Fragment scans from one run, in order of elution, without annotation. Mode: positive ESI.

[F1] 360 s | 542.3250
104.1099/6 123.0843/7 146.9823/68 147.9863/12 166.1313/6 184.0744/100 185.0692/6 203.0281/8 208.0005/7 249.1889/6 269.2274/8 299.9119/8 337.2772/15 337.3313/6 338.2818/20 360.2600/9 378.8893/6 395.4768/7 395.9915/11 398.3038/7 424.4838/7 439.8601/6 442.5011/7 482.4765/6 483.2497/19 484.2534/7 490.8533/7 510.0009/7

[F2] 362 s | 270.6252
107.0896/21 121.1095/24 125.0261/25 128.9882/27 133.0417/22 134.9446/33 135.0787/23 135.9452/23 136.0868/21 136.9316/100 147.0050/21 154.9424/36 161.0683/22 172.9515/31 176.9210/24 180.9488/23 186.9518/24 191.0339/41 192.9566/58 205.9595/23 210.9707/60 212.9254/36 227.9589/22 228.9805/34 232.9347/26 233.9869/21 236.0799/22 247.0103/26

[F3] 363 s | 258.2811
98.9742/39 107.0855/75 114.0322/40 133.9799/66 134.0329/31 136.9448/32 140.9233/37 153.0330/31 154.9413/59 158.9311/50 198.9164/47 198.9427/33 200.9299/80 200.9527/40 205.9109/35 211.0026/35 211.9374/41 213.9413/34 214.9234/33 216.9353/55 218.9328/100 234.9404/35 236.9454/93 237.9459/52 248.9534/35 254.9455/39 254.9660/63 258.2828/89

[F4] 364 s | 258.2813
107.0896/23 123.0357/20 130.9541/18 135.0556/16 140.9233/20 152.9517/17 153.9181/26 153.9502/19 164.9228/23 173.0065/26 182.9219/17 194.9127/19 198.9219/51 198.9483/25 199.9180/20 200.9297/43 210.9245/19 211.0836/21 212.9308/24 213.9413/19 216.9296/16 218.9395/44 223.0903/18 228.9275/19 234.9442/17 236.9475/100 237.9336/21 254.9642/43

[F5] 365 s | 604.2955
104.1075/100 162.9504/16 222.9684/18 262.0815/20 273.0682/17 296.0539/16 332.9597/22 337.1783/17 337.2050/23 337.2733/18 338.7369/22 341.1771/16 348.0711/20 410.0305/17 439.2426/18 457.1995/19 474.2150/28 475.2167/17 480.3848/18 485.9756/20 502.2672/63 502.3072/19 502.7949/18 503.2628/25 506.2728/21 512.3227/19 558.2871/53 604.2975/43

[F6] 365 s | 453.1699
98.0636/29 104.1069/33 120.0823/38 187.0117/33 242.9297/34 257.2518/31 292.9050/57 297.8750/29 300.8984/34 310.9351/37 312.8597/35 313.2764/100 318.8691/32 319.2068/38 341.2396/33 351.2194/29 357.1410/31 363.1006/34 367.0210/31 369.0293/31 380.8714/31 386.8351/30 388.9008/31 414.8483/31 422.0051/36 423.1670/28 428.8562/28 432.1969/32

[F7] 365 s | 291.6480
104.1072/56 105.0692/29 107.0862/18 112.9918/28 118.9256/17 136.9319/38 142.9862/22 157.1023/21 158.0434/36 162.9477/100 166.0639/24 167.0458/17 170.0663/20 180.9581/26 181.0252/19 184.0755/90 192.9582/29 194.0578/18 197.0692/22 198.9698/23 208.0086/21 210.9706/28 212.9149/17 236.9842/19 240.0975/27 258.0440/17 261.1383/19 282.0668/19

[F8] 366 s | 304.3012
91.0592/23 112.9911/28 113.0609/20 117.0721/21 118.9249/19 130.0265/20 136.9355/25 144.9275/23 146.9326/22 154.9569/22 157.1023/21 162.9529/20 182.9192/22 182.9946/23 191.9399/23 196.9128/26 197.9166/29 199.9123/20 212.2405/100 229.9434/22 240.0442/23 252.9478/20 254.9208/20 260.9187/22 262.9392/19 263.9018/25 265.9134/22 267.9195/25

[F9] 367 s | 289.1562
104.1081/39 104.9931/35 112.9898/55 118.9220/34 121.0266/36 130.9996/33 131.0862/33 135.9243/36 136.9313/100 147.0050/34 154.9378/40 163.0140/34 180.9543/56 187.9054/42 190.9156/32 192.9615/38 196.9044/34 198.9689/43 210.9672/40 216.9837/37 218.9009/38 221.9384/38 227.0493/35 230.9373/47 232.9256/43 240.9516/39 248.9439/32 260.9358/39

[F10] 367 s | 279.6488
104.1068/36 112.9899/100 131.0065/36 136.9332/39 160.9825/39 162.9403/45 167.0484/41 168.9262/35 181.0313/66 184.0734/74 202.9091/46 203.2097/49 208.9378/46 210.9685/39 211.9204/39 216.9807/41 224.1034/39 226.0129/39 228.9696/40 231.9334/48 234.9063/59 239.9455/41 240.0315/52 240.9300/49 241.0783/36 256.9199/49 259.9818/43 269.9234/36

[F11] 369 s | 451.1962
129.1045/43 158.9587/42 183.1750/45 258.8887/35 282.2740/41 310.9126/37 318.8478/35 320.8981/36 323.2276/35 324.2222/36 330.9219/37 331.8893/36 334.8631/42 342.8370/50 350.3435/42 351.1418/40 352.1439/53 354.8804/43 361.0065/45 366.0875/36 369.0102/39 369.1537/71 387.1555/39 389.1618/37 392.2499/45 399.0309/44 405.1662/100 423.1775/51

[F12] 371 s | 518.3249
104.1078/13 105.1093/11 123.1174/10 146.9837/100 164.9892/13 184.0737/41 236.0004/10 258.2469/11 313.2779/51 314.2807/32 316.2837/10 325.8799/9 337.2657/11 338.8944/9 351.1357/11 380.8170/13 392.8019/11 425.8323/10 446.9130/12 451.2359/9 456.2127/10 459.2496/40 459.2913/12 460.2579/19 461.2639/11 481.1965/9 511.8453/9 518.3241/13

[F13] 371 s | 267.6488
112.9892/33 118.9202/100 134.9400/25 136.9308/53 142.9719/27 149.0316/28 155.0461/24 162.9454/25 172.9530/31 179.9890/28 184.0741/49 185.0708/28 192.9575/24 195.9142/27 197.9922/26 207.9350/30 208.9119/30 210.9448/24 210.9997/29 211.1443/28 215.9224/27 222.9060/32 227.9258/29 228.9864/28 229.9856/25 231.9304/25 240.1037/26 251.9297/26

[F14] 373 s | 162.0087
97.9887/31 106.0644/37 106.9640/51 115.9722/53 119.9450/27 120.0823/51 120.9519/28 122.0180/30 123.9514/8 124.9749/100 125.1196/16 133.9786/98 134.0962/47 134.9266/51 134.9414/32 135.1037/48 137.0776/24 138.9574/41 141.9552/50 142.9838/54 143.0981/17 145.0770/46 146.0871/41 147.0943/31

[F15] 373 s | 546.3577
111.1182/16 125.0055/15 147.0436/15 149.0001/19 184.0730/100 185.0818/17 207.9977/69 230.9434/14 235.0048/24 242.0155/15 310.9126/18 336.8823/28 338.2719/23 339.2909/21 340.2991/24 352.8923/14 364.2911/18 366.3160/17 385.8318/15 414.8443/15 426.4650/17 444.4341/15 456.1957/14 459.8246/20 472.7599/17 502.4915/17 520.2907/15 543.8162/19

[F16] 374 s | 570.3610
104.1070/27 105.1114/16 125.0025/25 133.0233/13 147.1160/15 184.0748/100 185.0789/31 218.9480/15 284.8949/20 328.1148/16 365.0069/14 368.8726/16 381.9558/20 387.8046/14 400.3400/14 408.8426/14 410.8813/15 426.8350/13 436.8168/13 476.8059/13 482.2142/15 494.2942/13 494.7987/15 497.2854/13 519.1382/14 545.9671/15 567.0890/14 570.3594/29

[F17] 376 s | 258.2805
100.9901/37 104.1058/35 134.9608/28 136.9326/76 154.9420/28 165.9390/34 172.9489/28 174.9333/26 176.9660/28 176.9845/27 191.9427/31 198.9211/44 200.9305/48 201.9294/33 204.9297/31 212.9207/28 214.9380/38 216.9397/34 217.9319/34 218.9397/44 219.9386/31 222.0155/39 230.9918/37 231.9395/32 234.9541/51 236.9483/100 237.9520/32 253.9554/32

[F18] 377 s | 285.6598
104.1074/100 112.9915/62 124.9992/44 140.9280/26 149.0341/27 158.0391/24 162.9518/25 169.0246/25 177.9098/29 178.0505/23 184.0735/93 187.9000/21 192.9612/30 198.9708/21 208.0018/36 222.9090/39 224.1259/27 224.8947/24 226.9624/30 228.9809/35 231.9910/21 236.9901/23 251.9612/22 254.9908/25 260.9106/24 269.9222/50 279.9217/22 281.9331/25

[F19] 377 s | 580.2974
104.1095/100 304.9060/37 321.0835/41 341.1955/40 359.8692/35 369.3773/49 372.8086/39 378.8776/39 389.8571/38 403.0324/47 411.3978/42 443.0799/39 444.1908/40 449.1973/37 457.7120/39 467.1930/41 472.6907/41 475.2154/38 478.2634/54 479.2654/41 496.2785/38 508.8375/37 510.2976/40 517.2944/37 534.2849/71 535.2875/88 536.1715/43 580.3013/76

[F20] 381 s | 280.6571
111.0657/12 112.9921/20 118.9197/29 121.0986/24 125.0009/41 130.0265/14 136.9317/100 154.9436/51 162.9493/43 166.0645/15 172.9543/26 181.0305/22 184.0740/79 190.9734/12 192.9596/54 198.9725/28 210.9660/44 215.1014/12 219.9162/13 222.9179/13 228.9787/29 234.9956/15 240.0297/16 240.1026/27 241.1079/25 242.2911/15 246.9879/13 263.1296/12

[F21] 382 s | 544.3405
146.9817/100 149.1386/18 176.9925/17 184.0724/33 207.9949/18 216.9824/23 248.0498/18 332.8508/22 339.2933/73 340.3027/24 350.8615/18 361.2712/27 368.9605/19 376.8543/21 390.8597/20 395.4862/24 439.2175/19 441.2296/21 445.3660/19 460.2670/25 462.7783/19 464.8270/23 465.5309/24 485.2658/47 485.3791/25 486.2728/37 487.2863/21 499.1111/26

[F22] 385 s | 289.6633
98.0675/16 104.1068/100 112.9906/34 118.9205/16 121.0197/17 123.1174/15 139.0302/29 146.9833/19 158.0391/35 159.0465/18 160.9522/18 172.9541/30 176.0485/20 178.0505/19 181.0329/19 184.0747/61 207.9637/17 223.8727/18 224.9281/17 228.9850/17 230.9343/17 237.9932/27 240.1042/32 241.1106/25 251.1248/17 254.9970/16 255.9996/28 269.1295/18

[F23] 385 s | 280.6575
97.1002/9 104.1080/42 112.9920/37 118.9197/7 125.0009/13 131.0013/19 136.9308/28 139.0316/6 149.0338/10 154.9428/7 158.0387/8 159.0465/7 162.9474/27 166.0619/7 167.0457/11 180.9589/22 184.0748/100 185.0792/16 192.9585/21 198.9697/6 208.0048/6 210.9714/26 222.0257/8 228.9808/11 236.9839/11 240.0277/10 240.1022/8 251.1181/7

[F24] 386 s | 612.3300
104.1072/55 105.1105/8 146.9809/7 184.0812/7 203.0214/7 217.1114/8 249.1701/7 371.1657/9 422.3159/7 450.7033/9 463.8192/6 479.1990/8 483.2155/6 485.2672/100 486.2764/28 486.3345/8 501.7200/6 504.3536/9 509.2865/8 518.2906/9 525.1776/6 525.2287/7 544.3450/50 545.3320/10 549.5210/7 562.2510/10 564.2915/8 608.2999/9

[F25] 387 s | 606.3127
104.1076/78 105.1134/52 178.1753/41 189.0749/45 236.9860/45 286.0382/42 314.0754/64 339.2252/44 438.6922/58 460.2301/47 475.2248/70 476.2143/43 478.2193/49 478.8070/44 501.2379/100 504.2816/91 505.2841/68 506.2952/43 508.7725/45 509.2416/50 525.2004/42 526.4189/59 543.7419/41 552.2443/57 560.2944/72 561.3106/66 562.3101/79 606.3109/68

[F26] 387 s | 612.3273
104.1079/100 130.8425/22 146.9833/24 157.0723/30 204.0134/24 218.9009/25 234.9682/30 339.1876/27 339.2885/34 343.1503/22 418.9362/27 463.2119/22 485.2672/83 486.2666/29 487.2708/24 489.3201/32 499.0934/25 502.8396/23 516.2673/27 520.8038/37 522.3628/27 527.3005/25 531.3345/31 544.3431/31 545.3488/40 553.3298/26 566.7952/23 610.3043/29

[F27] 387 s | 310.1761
104.1091/41 105.1114/55 112.9932/100 158.0391/55 172.9201/64 174.9464/42 184.0748/63 184.0947/50 185.0654/47 192.9587/74 200.9492/67 201.0846/55 211.9722/54 224.0246/45 224.9132/43 226.0219/47 251.1216/60 252.9099/57 254.0664/52 260.9132/56 261.9268/52 267.1643/50 270.9257/61 275.9171/55 276.1353/49 288.9331/47 289.9356/46 294.9181/82

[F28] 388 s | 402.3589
104.1038/17 109.1008/22 112.9911/18 123.0424/21 175.1176/23 179.0451/17 181.0238/20 196.9854/19 199.0690/18 238.9262/22 255.1398/22 283.0436/20 283.2657/100 284.2694/41 289.8882/20 290.9023/19 296.3690/18 312.8844/23 316.8963/18 329.8880/27 337.2055/22 338.2094/20 339.2217/17 343.1872/19 360.3715/21 378.9009/19 394.8913/20 397.8670/24

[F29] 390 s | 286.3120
95.0830/40 125.0684/47 136.1100/53 172.9542/50 178.9519/40 180.9060/100 192.9587/65 198.9109/85 198.9455/48 200.9210/47 205.9138/74 206.9346/57 212.9236/49 214.9292/67 221.9265/52 224.9132/43 225.9381/48 226.9264/49 228.0430/49 228.8432/50 234.9346/44 238.8954/46 239.9455/57 242.9018/81 253.9427/52 260.9197/51 261.9172/45 267.9228/63

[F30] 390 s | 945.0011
313.0146/21 480.3324/100 580.7917/49 589.7663/71 665.7957/72 716.6514/49 762.6969/54 778.6694/26 780.0973/40 782.5952/51 795.6717/69 803.6295/60 808.3021/87 808.6699/68 810.7086/12 825.5773/54 828.6854/26 851.7079/65 862.5863/50 888.3482/57 888.5855/21 905.2863/46 906.7060/9 920.6866/44 920.7591/74 930.3740/22 944.9943/34

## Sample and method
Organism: Homo sapiens
Instrument: maXis
Preparation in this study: Sputum extracted sequentially with ethyl acetate then methanol, dried, redissolved in methanol. Bruker maXis qTOF, water/acetonitrile gradient with 0.1% formic acid, positive mode data-dependent MS/MS.
Study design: Longitudinal sputum samples from a single cystic fibrosis patient over about four years, covering four pulmonary exacerbation events. The study asks whether lipids and other metabolites track exacerbation, treatment and stable states in this individual.
Material: sputum
Extract: ethyl acetate then methanol
Method: maXis qTOF, positive mode
Clinical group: cystic fibrosis
Project: 4y longitudinal
